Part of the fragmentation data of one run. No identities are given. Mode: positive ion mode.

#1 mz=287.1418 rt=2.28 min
84.0744 3
86.0902 6
110.0627 3
112.0788 13
113.0624 8
116.0625 100
117.0641 6
120.0715 20
127.0779 10
142.0879 37
155.0713 5
157.0976 5
169.0982 16
186.1232 17
197.0882 5
214.1160 68
215.1191 4

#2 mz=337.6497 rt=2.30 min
84.0361 8
120.0697 3
130.0381 20
136.0633 13
143.1047 86
144.1080 7
147.0630 19
171.0974 22
227.0823 12
233.1073 20
244.1075 100
245.1104 11
261.1006 15
268.1433 5

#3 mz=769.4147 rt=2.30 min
127.0745 6
155.0676 9
215.1201 57
216.1234 7
272.1368 18
385.2110 100
386.2136 20

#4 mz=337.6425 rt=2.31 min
84.0341 11
86.0856 3
120.0662 6
130.0354 19
136.0601 17
143.1018 84
144.1043 5
147.0599 25
171.0940 23
227.0781 13
233.1034 21
244.1028 100
245.1044 13
261.0948 15
268.1382 4

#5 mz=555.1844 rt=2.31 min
120.0669 17
136.0604 18
245.0867 100
246.0897 11
283.1127 10
311.1051 4

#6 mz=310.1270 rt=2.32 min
84.0688 12
104.0386 77
105.0413 4
106.0343 3
120.0646 13
129.0851 10
130.0688 9
147.0927 14
217.1053 15
226.1260 9
244.1337 100
245.1147 13
286.1284 8
310.1281 4

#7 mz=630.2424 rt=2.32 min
84.0690 3
120.0648 6
129.0843 16
130.0325 5
147.0567 15
217.0929 4
222.0940 3
227.0739 5
240.1031 7
244.0975 57
245.0979 7
341.1385 3
369.1442 5
391.1477 5
627.2892 7
628.2309 5
628.2914 5
630.2425 100

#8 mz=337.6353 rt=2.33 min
84.0325 10
84.0690 13
86.0846 27
110.0564 13
116.0550 9
120.0639 21
129.0842 9
130.0322 17
143.0984 95
147.0560 9
171.0897 18
227.0751 11
229.1247 17
233.0978 26
244.0972 100
245.0970 15
261.0889 19
272.0985 12

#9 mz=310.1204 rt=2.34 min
84.0673 17
86.0818 3
104.0362 82
105.0389 5
106.0319 5
116.0518 8
120.0618 21
129.0822 12
130.0653 11
147.0898 17
199.0854 6
217.1011 17
226.1208 9
244.1284 100
245.1137 15
286.1218 7
310.1235 4

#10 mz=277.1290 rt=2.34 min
84.0308 48
84.0673 15
86.0828 87
101.0549 10
115.0681 11
129.0829 9
130.0297 67
136.0547 11
147.0546 25
169.1082 26
183.1210 45
190.1107 14
197.0981 17
211.1118 100
212.1148 16
227.0681 35
244.0924 71
245.0948 11

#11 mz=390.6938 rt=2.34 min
84.0670 39
86.0826 7
129.0819 14
130.0297 10
147.0538 26
169.1080 4
181.1063 7
183.1213 19
197.0984 5
197.1342 7
211.1127 8
227.0685 10
244.0921 100
245.0948 12
310.1662 5
323.1957 4
341.1695 5
341.2035 15

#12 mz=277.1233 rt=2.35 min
84.0290 53
84.0648 10
86.0807 87
107.0304 13
115.0656 14
120.0594 11
130.0268 66
136.0523 20
147.0507 18
169.1037 26
183.1166 44
190.1058 14
197.0940 22
211.1073 100
212.1105 12
227.0639 35
244.0878 66
245.0921 10

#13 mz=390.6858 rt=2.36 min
84.0658 36
86.0810 13
120.0587 7
129.0798 18
130.0263 9
147.0509 28
181.1032 6
183.1191 13
197.1318 6
211.1076 6
219.1227 5
227.0648 11
244.0870 100
245.0886 13
275.1007 6
310.1606 5
341.1607 6
341.1963 11

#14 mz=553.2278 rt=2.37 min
86.0793 10
110.0480 4
120.0560 11
130.0239 9
136.0482 10
147.0478 18
169.1014 5
183.1134 11
211.1031 15
227.0573 5
244.0822 100
245.0671 42
246.0686 4
310.1523 8
343.1318 5
440.1624 3
550.1890 4
553.2272 73

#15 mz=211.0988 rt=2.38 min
86.0770 8
98.0385 2
114.0659 4
138.0978 4
153.0312 1
154.0405 10
155.0443 1
155.1201 3
166.0880 1
167.0286 1
183.1096 10
184.1124 1
194.0761 1
195.0501 3
211.0989 100

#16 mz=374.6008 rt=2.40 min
84.0251 9
84.0600 11
86.0752 9
102.0302 11
104.0280 10
116.0425 22
120.0527 10
129.0705 12
130.0544 9
147.0784 18
167.0419 66
185.0478 32
215.0353 13
217.0835 16
226.1022 9
233.0410 43
244.1086 100
245.0897 12

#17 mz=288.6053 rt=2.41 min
86.0734 26
95.0351 3
110.0424 100
111.0449 6
116.0402 83
117.0429 5
138.0306 4
161.0675 6
178.0882 23
183.1024 3
206.0762 4
223.0984 43
224.1011 6
251.0861 51
252.0888 8

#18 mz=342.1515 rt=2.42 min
86.0736 18
116.0394 3
183.1018 15
185.1182 5
199.1285 3
211.0897 14
229.0962 100
230.0989 12
342.1509 22

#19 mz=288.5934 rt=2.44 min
83.0343 4
86.0699 24
95.0312 5
110.0376 100
111.0405 6
116.0353 68
117.0382 4
138.0242 4
161.0606 4
178.0808 29
183.0941 3
206.0674 3
223.0891 35
224.0909 4
251.0757 38
252.0785 6

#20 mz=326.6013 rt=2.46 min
84.0164 8
86.0682 40
116.0332 4
128.0655 32
130.0082 14
147.0291 20
169.0789 25
185.0702 4
185.1055 44
197.0658 16
211.0789 6
213.0560 8
213.0924 20
217.0501 9
227.0299 16
244.0516 100
245.0550 12
310.1129 15

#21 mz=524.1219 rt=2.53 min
86.0590 13
116.0208 25
169.0617 69
170.0644 8
185.0860 20
197.0450 93
198.0480 9
213.0694 21
215.0479 9
310.0814 36
311.0836 6
312.0597 100
313.0630 15
381.1255 11
409.1079 30
410.1125 8
425.0972 5
524.1166 7

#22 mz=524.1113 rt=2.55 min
86.0576 11
116.0184 26
169.0583 67
170.0610 7
185.0819 20
197.0409 93
198.0435 11
213.0656 22
215.0429 8
310.0752 39
311.0775 6
312.0534 100
313.0564 17
381.1177 13
409.0994 29
410.1017 7
425.0870 6
524.1115 10

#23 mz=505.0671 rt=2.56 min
86.0554 6
136.0120 19
229.0482 100
230.0508 12
249.0439 10
277.0260 4

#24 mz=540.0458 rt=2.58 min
86.0538 26
125.9940 5
141.0329 10
155.0419 16
183.0237 11
183.0603 19
195.0178 7
200.0419 74
201.0439 8
211.0422 11
215.0342 100
216.0376 13
228.0238 19
294.0385 5
308.0493 8
316.0335 7
409.0460 8
537.0400 8

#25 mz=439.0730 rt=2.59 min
86.0528 38
110.0163 5
116.0123 20
120.0194 7
155.0058 8
183.0577 49
185.0716 8
197.0297 10
211.0391 100
212.0413 7
213.0512 12
229.0416 43
324.0679 51
325.0698 5
326.0450 41
327.0475 6
342.0704 14
439.0754 72

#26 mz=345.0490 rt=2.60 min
86.0529 25
110.0154 100
111.0171 5
116.0121 32
137.9977 5
165.9782 8
178.0446 33
179.0459 4
183.0563 6
206.0253 5
217.0415 7
223.0440 51
224.0453 5
229.0403 70
230.0423 7
234.0072 7
251.0249 82
252.0270 11

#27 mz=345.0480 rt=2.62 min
86.0527 32
110.0152 100
111.0180 6
116.0117 61
137.9955 8
165.9773 13
178.0442 30
183.0548 6
211.0374 10
217.0397 11
223.0435 64
224.0469 7
229.0394 79
230.0411 12
234.0049 8
251.0245 89
252.0276 13
319.0509 4

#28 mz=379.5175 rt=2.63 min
84.0012 23
102.0030 51
118.0263 100
120.0189 37
141.0315 13
143.0464 46
169.0485 16
171.0273 47
183.0208 14
199.0082 29
217.0250 81
226.9885 60
229.0028 22
244.0080 18
245.0061 82
268.0309 53
326.0049 19
344.0085 80

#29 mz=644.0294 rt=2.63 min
120.0198 9
127.0219 23
155.0033 23
199.0083 11
217.0250 18
226.9890 15
229.0053 9
229.0397 100
230.0433 12
245.0050 10
301.9985 10
344.0091 46
345.0123 11
376.0345 7
530.0314 68
531.0352 22
588.0080 39
589.0092 12

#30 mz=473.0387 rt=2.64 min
86.0530 6
116.0112 9
120.0190 9
183.0572 6
211.0392 3
217.0228 14
229.0401 100
230.0429 10
245.0042 10
247.0186 4
263.0069 4
376.0349 9
473.0400 9

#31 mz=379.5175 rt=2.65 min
86.0548 28
102.0030 96
110.0157 29
116.0110 28
118.0256 97
120.0219 63
141.0340 23
143.0464 80
171.0285 53
183.0196 29
199.0083 26
217.0232 100
226.9887 69
229.0050 26
245.0047 69
268.0300 64
326.0080 22
344.0095 76

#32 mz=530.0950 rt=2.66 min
120.0341 6
127.0374 20
155.0220 20
229.0671 100
230.0698 12
274.0510 3
284.0298 3
302.0349 11
376.0785 8
399.0526 3
530.0944 19

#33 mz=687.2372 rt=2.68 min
120.0635 13
157.0741 9
167.0575 12
171.0520 7
185.0653 8
189.0607 10
207.0833 9
212.0735 17
217.0525 21
229.1228 100
230.1263 12
288.0795 12
309.1009 7
440.1884 30
441.1937 8
534.1428 9
535.1862 6
685.2689 32

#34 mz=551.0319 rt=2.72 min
116.1197 5
120.1330 6
133.1178 5
136.1343 30
155.1490 19
183.2286 12
213.1786 8
217.2280 17
229.2535 7
230.2137 100
231.1988 16
235.2471 16
245.2318 10
252.2436 6
263.2535 10
326.3474 5
337.3714 14
365.3773 21

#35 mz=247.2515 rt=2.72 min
91.0926 5
103.0988 7
117.1329 4
120.1326 100
121.1328 9
128.9479 5
131.1303 4
134.1279 5
148.1409 6
149.1725 3
155.1271 3
174.2036 22
175.2103 9
202.2102 4
219.2465 22
220.2445 5
230.2052 5
247.2523 72

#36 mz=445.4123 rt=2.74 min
116.1136 5
120.1264 10
127.1332 12
136.1264 100
137.1297 10
155.1394 20
217.2155 21
229.2413 62
230.2442 6
235.2330 62
236.2349 6
245.2212 19
263.2387 14
286.2843 12
383.3740 59
384.3776 14
399.3533 34
400.3569 6

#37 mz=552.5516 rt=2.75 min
86.1231 14
126.0948 3
183.2075 30
211.2111 33
212.2139 4
229.2277 100
230.1868 8
230.2312 11
324.3312 33
325.3367 5
342.3493 13
421.4170 4
439.4340 9
552.5512 93

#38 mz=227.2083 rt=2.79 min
86.1079 51
87.1125 7
97.0734 2
98.1117 2
114.0577 3
114.1051 9
124.0955 2
154.1810 29
155.1841 2
171.1393 2
181.1140 2
182.1802 19
199.2073 27
200.2163 4
227.2074 100

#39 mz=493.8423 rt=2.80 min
86.1080 9
116.0863 100
117.0898 7
120.0982 10
127.1058 8
136.0941 31
155.1035 17
183.1758 8
217.1653 22
229.1876 13
235.1777 26
245.1615 13
263.1783 10
269.1372 5
337.2718 17
365.2703 19
399.2607 13
480.3478 9

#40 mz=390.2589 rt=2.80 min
84.0555 16
86.1079 33
120.0975 100
121.1007 8
130.0868 5
132.1200 36
151.1056 4
156.1042 5
166.1101 42
183.1174 8
184.1027 18
185.1064 7
186.1188 5
197.1564 21
229.1289 11
230.1357 17
231.1456 40
259.1467 8

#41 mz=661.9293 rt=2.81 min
86.1022 15
101.0793 7
120.0899 9
169.1467 8
171.1271 9
197.1436 8
199.1241 10
217.1510 7
229.1727 7
244.1514 10
245.1345 100
246.1369 17
298.2006 15
342.2132 7
397.2794 11
475.8268 6
496.3544 14
583.3754 18

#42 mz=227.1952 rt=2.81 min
86.1032 34
87.1089 2
98.0992 2
106.0726 1
112.1170 2
114.1013 10
125.0809 2
139.1162 2
154.1715 9
171.1216 1
181.1103 2
181.1838 2
182.1689 14
183.1000 2
183.1816 2
199.1983 9
200.2030 3
227.1960 100

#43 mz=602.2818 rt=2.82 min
86.0977 10
116.0734 56
120.0841 15
167.0860 28
217.1402 76
218.1426 11
229.1625 12
230.1189 10
245.1357 49
263.1471 19
340.1430 76
341.1446 11
360.2016 100
361.2039 20
459.2193 45
460.2240 13
487.2150 29
602.2865 10

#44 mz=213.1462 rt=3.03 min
86.0922 3
100.0737 4
105.0692 2
132.0813 2
133.0750 2
134.1087 2
136.1186 2
140.0518 2
140.1430 2
141.0716 1
153.0664 2
168.0699 2
168.0998 2
178.1216 2
185.1633 3
194.0900 3
197.1377 3
213.1478 100

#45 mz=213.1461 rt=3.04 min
86.0961 3
87.0983 2
100.0453 2
123.0230 2
127.0546 2
140.0477 2
154.0736 2
167.0517 1
168.1335 2
183.0857 1
184.1489 3
185.0865 2
200.0828 2
211.1140 3
213.1462 100

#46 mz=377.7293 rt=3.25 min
86.0965 15
129.0676 10
146.0948 9
147.0761 31
169.1351 11
174.1277 87
175.1300 13
188.1476 37
199.1087 8
227.1053 37
244.1286 49
245.1066 9
287.2100 36
288.2234 12
315.2072 100
316.2112 14
361.1522 9
376.2126 14

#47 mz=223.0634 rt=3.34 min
97.0649 27
112.0469 35
120.0839 27
147.0945 30
150.0899 28
152.0719 27
160.9540 42
163.0399 30
169.0352 35
188.0570 55
190.9962 51
196.1100 26
198.9543 33
207.0321 99
211.0061 26
212.9343 36
215.2453 33
223.0621 100

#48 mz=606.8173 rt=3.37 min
86.0947 8
136.0748 49
137.0775 10
154.1227 10
155.0821 12
183.1453 7
213.0836 9
217.1321 14
227.1032 12
230.1141 100
231.1130 15
245.1277 14
337.2252 13
342.1810 7
344.1819 29
365.2160 23
583.3238 16
594.3177 9

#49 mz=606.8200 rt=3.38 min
84.0437 8
120.0799 11
136.0757 61
154.1216 26
155.0806 20
183.1484 16
213.0858 10
217.1319 13
227.1041 14
230.1138 100
231.1178 14
252.1346 11
337.2231 15
344.1823 32
345.1812 9
365.2191 26
583.3238 19
584.3275 12

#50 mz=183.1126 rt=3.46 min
86.0919 16
87.0521 12
91.0550 13
120.9840 15
127.1188 19
137.1311 17
140.0393 15
140.0705 12
142.9683 13
155.1145 29
156.1331 19
161.0700 12
162.0088 21
164.0708 33
166.1088 13
169.0606 16
181.1269 15
183.1096 100

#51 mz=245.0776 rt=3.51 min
82.0638 14
103.0428 12
114.0926 10
118.0141 14
120.0627 12
120.0802 34
123.1170 14
124.0972 11
131.8609 10
148.0758 11
154.0740 33
183.0309 12
190.0654 13
198.2154 14
217.1339 21
220.1661 14
230.1037 11
245.0771 100

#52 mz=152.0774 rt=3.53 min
82.0663 30
92.0247 37
95.0858 38
96.0375 53
108.0389 48
113.9655 29
114.0384 34
123.0892 75
126.0484 51
129.0604 100
135.0941 77
138.0656 77
140.0731 26
141.0311 42
145.0732 34

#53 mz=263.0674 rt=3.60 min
99.0810 7
120.0816 16
134.0824 6
166.1125 6
176.1100 8
180.0192 6
208.1246 10
214.0237 9
219.1061 12
241.1198 7
242.1265 8
246.0755 7
246.7429 7
250.1327 17
251.0546 8
251.1318 13
253.0806 9
263.0686 100

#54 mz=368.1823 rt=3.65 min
177.9736 10
184.0968 100
189.1440 8
189.9828 9
193.0313 9
195.1178 26
203.0585 12
206.0644 15
207.0939 10
224.0930 8
225.0027 16
226.0665 9
229.1481 15
251.1034 50
274.1381 9
281.1395 14
301.1313 30
322.0938 9

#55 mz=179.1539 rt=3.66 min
83.0863 7
97.0750 5
97.9918 8
123.0866 17
124.0333 8
124.0951 11
133.0144 6
134.0716 9
136.0561 13
136.1026 8
138.1357 10
153.1404 7
160.0583 4
162.0510 10
179.1569 100

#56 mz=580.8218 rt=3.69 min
120.0809 4
179.1529 13
184.0854 4
195.1101 4
199.1080 8
207.1499 30
208.1588 4
217.1348 7
227.1062 9
229.1188 5
235.1438 100
236.1495 20
254.1684 5
326.1675 5
342.1880 7
344.1819 22
384.1284 4
579.2952 6

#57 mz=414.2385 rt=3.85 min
87.1012 14
112.1116 12
118.0839 15
119.0877 32
155.9763 12
176.0649 16
200.0309 13
211.7914 13
212.1415 100
213.1543 18
255.0389 16
290.1024 13
292.2158 14
300.1230 14
358.1412 13
393.2342 13
394.1339 20
395.1808 19

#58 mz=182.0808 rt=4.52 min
76.9319 46
107.0596 48
117.0292 57
125.0712 32
126.0915 42
127.9688 34
133.0773 40
138.0626 34
140.9625 68
141.9585 42
152.0935 46
153.1418 72
155.1175 66
159.0617 35
160.0487 55
163.0968 35
164.0709 100
177.9870 65

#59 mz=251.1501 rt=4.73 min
82.0499 10
93.0725 11
98.0636 10
110.0685 30
111.0740 7
135.0414 8
153.9762 7
164.1087 9
166.0934 7
170.0677 7
178.0361 9
178.1353 16
179.0907 10
182.0863 10
204.0565 9
223.1498 11
234.1257 7
251.1520 100

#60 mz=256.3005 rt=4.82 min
95.0845 9
106.0674 7
119.0866 9
123.0812 11
139.1205 9
149.0957 8
151.1155 9
153.1304 11
179.1006 7
182.0932 11
189.0670 9
197.1167 8
210.9131 11
211.1447 9
213.2386 5
234.1121 8
240.1233 7
256.2989 100

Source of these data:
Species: Escherichia coli
Instrument: maXis 4G
Study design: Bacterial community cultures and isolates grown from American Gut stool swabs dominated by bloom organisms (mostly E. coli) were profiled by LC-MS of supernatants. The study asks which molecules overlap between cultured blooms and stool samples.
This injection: medium: tryptic soy broth; extract: solid-phase extraction, methanol eluate; material: culture supernatant
Data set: AMG Bloom Attack
Keywords: bacteria, cultures, bloom
